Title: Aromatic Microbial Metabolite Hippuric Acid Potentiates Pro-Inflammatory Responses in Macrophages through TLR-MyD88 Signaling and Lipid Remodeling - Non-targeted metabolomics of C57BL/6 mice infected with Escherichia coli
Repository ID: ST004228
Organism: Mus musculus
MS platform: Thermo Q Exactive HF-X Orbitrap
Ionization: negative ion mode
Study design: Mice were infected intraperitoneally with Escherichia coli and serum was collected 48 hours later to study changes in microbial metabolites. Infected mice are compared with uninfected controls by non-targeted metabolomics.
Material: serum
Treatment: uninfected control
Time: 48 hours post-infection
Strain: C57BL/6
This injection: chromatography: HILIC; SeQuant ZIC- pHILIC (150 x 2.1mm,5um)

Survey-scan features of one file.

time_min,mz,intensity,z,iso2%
5.08,101.0608,2.0e6,-,-
5.08,249.0075,3.8e5,-,-
5.10,339.1232,3.2e5,-,-
5.12,193.0718,2.7e6,-,-
5.12,87.0452,2.3e6,-,-
5.12,150.0172,2.6e5,-,-
5.12,298.9566,2.4e5,-,-
5.14,101.0608,2.1e6,-,-
5.14,73.0295,1.3e6,-,-
5.14,339.2000,1.9e5,-,-
5.18,84.0091,1.5e6,-,-
5.18,174.0989,1.1e6,-,-
5.18,194.0751,1.9e5,-,-
5.20,112.9856,3.1e6,-,-
5.22,79.9574,2.0e5,-,-
5.23,138.0196,3.5e6,-,-
5.23,121.0295,2.7e6,-,-
5.23,76.9700,9.3e5,-,-
5.25,302.0007,2.7e5,-,-
5.27,85.0295,9.2e5,-,-
5.27,131.0349,5.7e5,-,-
5.27,164.0674,1.9e5,-,-
5.29,87.0452,2.5e6,-,-
5.31,193.0718,1.4e6,-,-
5.31,164.0674,2.6e5,-,-
5.33,146.0459,2.3e6,-,-
5.33,191.0198,1.1e6,-,-
5.33,173.0955,3.3e5,-,-
5.33,134.0490,3.1e5,-,-
5.35,129.0193,1.2e6,-,-
5.35,514.2849,8.0e5,1,-
5.35,247.0631,6.9e5,-,-
5.35,187.0420,3.5e5,-,-
5.35,307.0844,2.9e5,-,-
5.35,232.9249,2.2e5,-,-
5.38,125.0356,2.3e5,-,-
5.40,101.0608,2.1e6,1,-
5.40,73.0295,1.3e6,-,-
5.40,91.0400,6.2e5,-,-
5.40,147.0299,1.9e5,-,-
5.44,173.0955,5.2e5,-,-
5.44,238.1279,4.2e5,-,-
5.46,84.0091,1.5e6,-,-
5.46,147.0451,1.1e6,-,-
5.48,146.0458,2.1e6,-,-
5.48,217.0830,1.9e5,-,-
5.52,138.0196,3.6e6,-,-
5.53,121.0294,2.4e6,-,-
5.53,101.0608,2.1e6,-,-
5.53,103.0149,1.8e6,-,-
5.53,194.9058,3.5e5,-,-
5.53,338.0371,3.0e5,-,-
5.53,336.8985,2.7e5,1,-
5.53,123.9020,2.2e5,-,-
5.55,170.9969,8.1e5,-,-
5.57,124.9913,3.0e6,-,-
5.57,171.1390,1.6e6,-,-
5.57,187.0724,1.3e6,-,-
5.57,129.0193,1.2e6,-,-
5.57,189.0405,1.0e6,1,-
5.57,196.0728,6.0e5,1,-
5.57,78.9188,3.7e5,-,-
5.57,372.9710,1.9e5,-,-
5.59,146.0458,2.2e6,-,-
5.61,115.0764,2.5e6,-,-
5.61,87.0088,1.2e6,-,-
5.61,276.9316,2.0e5,-,-
5.63,73.0295,1.4e6,-,-
5.63,85.0295,8.5e5,1,-
5.65,112.9856,2.3e6,-,-
5.65,142.9171,8.3e5,-,-
5.65,514.2848,4.5e5,-,-
5.67,80.9168,3.1e6,-,-
5.70,138.0196,3.6e6,-,-
5.70,140.9193,1.9e6,-,-
5.70,226.0834,7.8e5,1,-
5.70,110.0359,4.4e5,-,-
5.74,91.0221,3.3e6,-,-
5.74,142.9172,3.0e6,-,-
5.74,178.0721,1.6e6,-,-
5.74,129.0920,1.1e6,-,-
5.74,149.0454,4.7e5,-,-
5.76,254.8822,7.9e5,-,-
5.76,322.9885,3.8e5,-,-
5.76,147.0298,2.3e5,-,-
5.78,172.9579,1.6e6,-,-
5.78,73.0295,1.3e6,-,-
5.78,514.2849,1.1e6,1,-
5.78,252.8842,7.2e5,-,-
5.78,232.9248,6.3e5,-,-
5.78,324.9865,4.2e5,1,-
5.78,154.9474,3.3e5,-,-
5.80,121.0294,2.2e6,-,-
5.80,116.0716,1.7e6,-,-
5.80,76.9700,8.6e5,-,-
5.89,115.0764,2.3e6,-,-
5.89,102.0560,9.4e5,-,-
5.89,191.0197,7.0e5,-,-
5.91,157.1233,2.6e6,-,-
5.91,178.8441,2.2e5,-,-
5.93,116.0716,3.8e6,-,-
5.97,138.0196,3.8e6,-,-
5.97,128.0353,3.7e6,-,-
5.97,75.0087,2.7e6,-,-
5.97,101.0607,2.2e6,-,-
5.97,87.0451,2.0e6,-,-
5.97,187.0724,1.2e6,1,-
5.97,129.0920,1.1e6,-,-
5.97,76.9700,9.1e5,-,-
5.97,252.9354,4.5e5,-,-
5.97,268.9966,3.0e5,-,-
5.97,167.8515,2.7e5,-,-
5.97,182.8249,2.2e5,-,-
5.99,137.1044,3.0e6,-,-
5.99,121.0294,2.3e6,-,-
5.99,112.9855,2.0e6,1,-
5.99,254.9333,4.4e5,-,-
5.99,197.9958,3.5e5,-,-
5.99,266.9986,3.3e5,-,-
5.99,180.8421,1.9e5,-,-
5.99,134.0821,1.9e5,-,-
6.04,160.0978,4.0e5,-,-
6.04,195.9978,3.9e5,-,-
6.06,143.1076,2.9e6,-,-
6.08,102.0560,1.0e6,-,-
6.08,202.1085,6.7e5,1,-
6.08,158.1186,3.2e5,-,-
6.08,204.0877,2.9e5,-,-
6.08,298.0231,2.2e5,-,-
6.08,160.0615,2.1e5,-,-
6.08,296.0251,1.9e5,-,-
6.10,157.1233,2.6e6,-,-
6.10,169.0982,1.1e6,-,-
6.10,264.1089,8.0e5,-,-
6.14,91.0220,3.5e6,-,-
6.14,131.0906,2.7e6,1,-
6.14,115.0764,2.4e6,-,-
6.14,84.0091,1.7e6,-,-
6.14,112.9855,1.6e6,-,-
6.14,130.0901,3.1e5,-,-
6.14,347.0846,1.9e5,2,-
6.16,121.0294,2.4e6,-,-
6.16,128.0353,2.1e6,-,-
6.16,169.8495,3.5e5,-,-
6.16,136.1010,1.9e5,-,-
6.17,130.0844,3.3e5,-,-
6.17,174.9566,2.6e5,-,-
6.19,221.0667,5.6e5,1,-
6.21,191.0197,1.0e6,-,-
6.21,292.0048,4.0e5,-,-
6.21,290.0068,4.0e5,-,-
6.23,91.0221,3.3e6,-,-
6.23,206.0459,7.2e5,1,-
6.23,285.9721,4.1e5,-,-
6.23,287.9701,3.7e5,-,-
6.23,267.0735,2.7e5,-,-
6.25,294.6883,5.8e5,-,-
6.25,296.6864,5.2e5,-,-
6.27,100.9856,2.4e5,-,-
6.31,200.1040,1.9e5,-,-
6.32,75.0087,1.9e6,-,-
6.32,270.9460,1.4e6,1,99
6.32,191.0197,1.2e6,-,-
6.34,121.0294,2.3e6,-,-
6.34,105.0556,2.4e5,-,-
6.38,76.9700,1.0e6,-,-
6.40,121.0294,2.1e6,-,-
6.40,172.9578,1.4e6,-,-
6.40,95.9801,8.8e5,-,-
6.40,407.2805,5.0e5,-,-
6.40,172.9913,3.9e5,-,-
6.40,184.0711,2.4e5,-,-
6.40,211.0612,2.0e5,-,-
6.40,130.0902,1.9e5,-,-
6.44,73.0295,1.2e6,1,-
6.44,377.1423,1.9e5,-,-
6.46,138.0196,3.7e6,-,-
6.48,151.0261,1.2e6,-,-
6.48,123.9020,2.2e5,-,-
6.48,223.0282,2.1e5,-,-
6.49,75.0087,1.7e6,-,-
6.49,242.9874,1.3e6,1,101
6.51,121.0294,2.1e6,-,-
6.51,84.0091,1.7e6,-,-
6.51,191.0197,1.5e6,-,-
6.51,179.0210,8.7e5,-,-
6.51,345.0123,3.5e5,-,-
6.53,143.1076,2.7e6,-,-
6.53,115.0764,2.2e6,-,-
6.53,166.9936,6.1e5,-,-
6.55,136.0403,8.9e5,1,-
6.57,196.0649,7.8e5,-,-
6.57,154.0575,7.5e5,-,-
6.57,154.0509,2.0e5,-,-
6.61,121.0294,2.0e6,-,-
6.61,128.0353,1.4e6,-,-
6.61,216.0990,5.6e5,1,-
6.61,657.3228,4.5e5,1,-
6.61,174.9566,3.8e5,-,-
6.61,328.1572,2.7e5,2,-
6.63,95.9802,9.6e5,-,-
6.63,96.9774,5.9e5,-,-
6.64,372.9708,4.0e5,-,-
6.68,75.0087,1.4e6,-,-
6.68,149.0469,3.9e5,-,-
6.70,115.0764,2.0e6,-,-
6.70,332.8594,5.0e5,-,-
6.70,139.0229,2.4e5,-,-
6.70,229.0484,1.9e5,-,-
6.72,160.8420,2.1e6,-,-
6.72,162.8391,2.1e6,-,-
6.72,197.8080,1.9e6,-,-
6.72,195.8109,1.4e6,-,-
6.72,199.8050,7.6e5,-,-
6.74,143.1076,2.2e6,-,-
6.74,302.0068,3.6e5,-,-
6.74,258.0750,2.1e5,-,-
6.76,308.0777,2.1e6,1,-
6.76,87.0451,1.5e6,-,-
6.76,196.0649,1.3e6,-,-
6.76,150.0395,3.7e5,-,-
6.76,300.0088,3.2e5,-,-
6.76,255.8817,2.6e5,-,-
6.78,252.8842,2.6e6,-,-
6.78,154.0575,2.1e6,-,-
6.78,137.9866,5.0e5,-,-
6.78,184.0204,3.2e5,-,-
6.78,189.0041,2.0e5,-,-
6.80,78.9189,3.1e6,-,-
6.80,254.8821,2.7e6,-,-
6.80,191.0198,2.5e6,-,-
6.80,170.9968,1.2e6,-,-
6.80,130.9572,9.0e5,-,-
6.80,514.2847,6.2e5,1,-
6.80,174.9566,4.1e5,-,-
6.80,326.9611,3.0e5,-,-
6.80,253.8837,2.4e5,-,-
6.81,130.0872,1.9e6,-,-
6.81,329.1031,5.5e5,1,-
6.81,330.8615,5.1e5,-,-
6.81,300.0395,4.7e5,-,-
6.81,137.0355,3.0e5,-,-
6.83,152.9958,3.2e6,-,-
6.83,121.0294,1.9e6,-,-
6.83,102.0560,1.1e6,-,-
6.83,154.0370,8.5e5,-,-
6.83,160.8419,4.4e5,-,-
6.83,162.8390,4.0e5,-,-
6.83,194.9058,3.9e5,-,-
6.83,199.8050,3.5e5,-,-
6.83,98.9738,2.5e5,-,-
6.85,129.0193,1.8e6,-,-
6.87,217.1081,3.0e5,-,-
6.89,121.0294,1.7e6,-,-
6.89,165.0193,3.1e5,-,-
6.91,208.9858,1.8e6,1,-
6.91,242.0784,1.3e6,1,-
6.91,230.1034,4.1e5,-,-
6.91,299.1361,2.4e5,-,-
6.93,173.0567,3.8e6,1,-
6.93,259.1299,2.7e6,1,-
6.93,135.0298,1.7e6,-,-
6.93,76.9700,9.3e5,-,-
6.93,105.0192,7.3e5,-,-
6.93,96.9770,5.4e5,-,-
6.93,174.9566,5.0e5,-,-
6.93,155.0461,4.2e5,-,-
6.93,514.2846,3.2e5,-,-
6.93,160.8419,2.3e5,-,-
6.93,177.0404,2.2e5,-,-
6.95,152.9958,3.5e6,1,-
6.95,128.0352,1.5e6,-,-
6.95,278.0549,1.2e6,-,-
6.95,348.0872,9.2e5,1,-
6.95,294.9934,7.1e5,-,-
6.95,197.0819,6.2e5,-,-
6.95,280.0520,4.5e5,-,-
6.95,162.8391,2.2e5,-,-
6.96,256.0594,2.1e6,-,-
6.96,495.1195,5.4e5,1,-
6.96,324.9865,2.4e5,-,-
6.96,322.9884,2.2e5,-,-
6.96,293.9972,1.9e5,-,-
6.98,196.0649,2.2e6,-,-
6.98,258.0564,6.9e5,1,-
6.98,273.1013,3.3e5,-,-
6.98,445.6995,2.8e5,2,-
6.98,397.0653,2.8e5,-,-
7.00,191.0198,2.0e6,-,-
7.00,153.0305,1.5e6,1,-
7.00,75.0087,1.2e6,-,-
7.00,188.0928,1.0e6,-,-
7.00,76.9700,9.0e5,-,-
7.00,201.0536,3.2e5,-,-
7.00,175.0724,2.3e5,-,-
7.00,166.0510,2.2e5,-,-
7.02,298.0932,1.4e6,1,-
7.02,174.9566,7.4e5,-,-
7.02,279.0390,2.5e5,-,-
7.02,257.0628,2.2e5,-,-
7.04,181.0367,6.7e5,-,-
7.06,87.0451,1.2e6,-,-
7.06,187.0975,7.7e5,1,11
7.06,165.0405,6.0e5,-,-
7.08,116.0505,1.5e6,-,-
7.08,261.0412,1.3e6,1,37
7.08,94.9251,1.2e6,-,-
7.08,414.1707,8.2e5,1,-
7.08,377.0480,6.7e5,-,-
7.08,142.0661,4.7e5,-,-
7.08,242.1035,3.9e5,-,-
7.08,204.0801,2.9e5,-,-
7.08,187.0378,2.7e5,-,-
7.08,244.1190,2.4e5,-,-
7.10,239.0594,3.8e6,1,33
7.10,179.0561,3.0e6,1,-
7.10,178.0543,5.6e5,-,-
7.10,472.1293,4.2e5,1,50
7.10,650.1401,4.2e5,1,-
7.10,180.0336,3.9e5,-,-
7.10,407.1726,3.6e5,1,-
7.10,514.2846,3.2e5,1,-
7.10,429.1544,3.1e5,-,-
7.10,203.0886,2.6e5,-,-
7.10,281.1145,2.6e5,-,-
7.10,233.0779,2.0e5,-,-
7.11,130.9572,2.5e6,-,-
7.11,191.0197,1.8e6,-,-
7.11,269.0547,1.2e6,1,33
7.11,125.0355,2.4e5,-,-
7.11,145.0618,2.4e5,-,-
7.11,268.9014,2.4e5,-,-
7.11,143.0461,2.3e5,-,-
7.11,197.0682,1.9e5,-,-
7.13,149.0454,2.0e6,1,-
7.13,474.7120,2.5e5,-,-
7.13,192.0336,1.9e5,-,-
7.15,92.9280,2.0e6,-,-
7.15,146.0822,1.3e6,-,-
7.15,119.0349,1.2e6,-,-
7.15,87.0452,1.1e6,1,-
7.15,187.0379,1.1e6,-,-
7.15,335.9022,2.0e5,-,-
7.17,196.0649,2.6e6,-,-
7.17,236.0599,3.4e5,-,-
7.19,209.9342,2.0e6,1,37
7.19,232.9247,1.9e6,-,-
7.19,88.0404,1.5e6,-,-
7.19,288.9090,1.3e6,-,-
7.19,132.9542,1.0e6,-,-
7.19,336.8984,9.1e5,1,13
7.19,255.0350,8.3e5,-,-
7.19,315.0723,6.5e5,1,-
7.19,474.2103,6.1e5,1,-
7.19,212.9284,3.8e5,-,-
7.19,154.9473,2.6e5,-,-
7.19,254.0385,2.5e5,-,-
7.19,164.8394,2.3e5,-,-
7.21,286.9120,2.9e6,-,-
7.21,287.9116,3.9e5,1,42
7.21,333.0123,3.6e5,-,-
7.21,217.1080,2.2e5,-,-
7.21,334.9915,2.1e5,-,-
7.23,313.9084,4.9e5,-,-
7.23,233.9243,2.5e5,-,-
7.25,187.0378,1.6e6,1,35
7.25,212.0234,1.4e6,-,-
7.25,239.0036,8.6e5,-,-
7.25,136.0331,4.8e5,-,-
7.25,96.9676,4.5e5,-,-
7.25,287.1249,4.4e5,-,-
7.25,96.9616,2.6e5,-,-
7.26,122.0854,1.6e6,-,-
7.26,96.9769,4.4e5,-,-
7.26,316.9809,3.9e5,-,-
7.26,238.0073,2.4e5,-,-
7.28,245.0001,2.4e5,-,-
7.30,152.0482,3.8e5,-,-
7.30,220.0826,1.9e5,-,-
7.32,134.8946,3.2e6,-,-
7.32,114.0559,2.6e6,-,-
7.32,181.0288,1.2e6,-,-
7.32,76.9700,7.8e5,-,-
7.32,132.0301,7.1e5,-,-
7.32,132.8677,6.0e5,-,-
7.32,308.0775,4.5e5,-,-
7.32,289.0695,3.3e5,-,-
7.34,173.0090,1.9e6,1,-
7.34,121.0294,1.6e6,-,-
7.34,70.9460,1.5e6,-,-
7.34,98.9736,5.2e5,-,-
7.34,452.1193,3.6e5,-,-
7.34,96.9769,3.3e5,-,-
7.34,164.8394,3.0e5,-,-
7.34,96.9618,3.0e5,-,-
7.34,165.0418,3.0e5,-,-
7.36,304.0158,4.5e5,-,-
7.36,251.0772,2.8e5,-,-
7.36,165.8372,2.7e5,-,-
7.36,380.9054,2.3e5,-,-
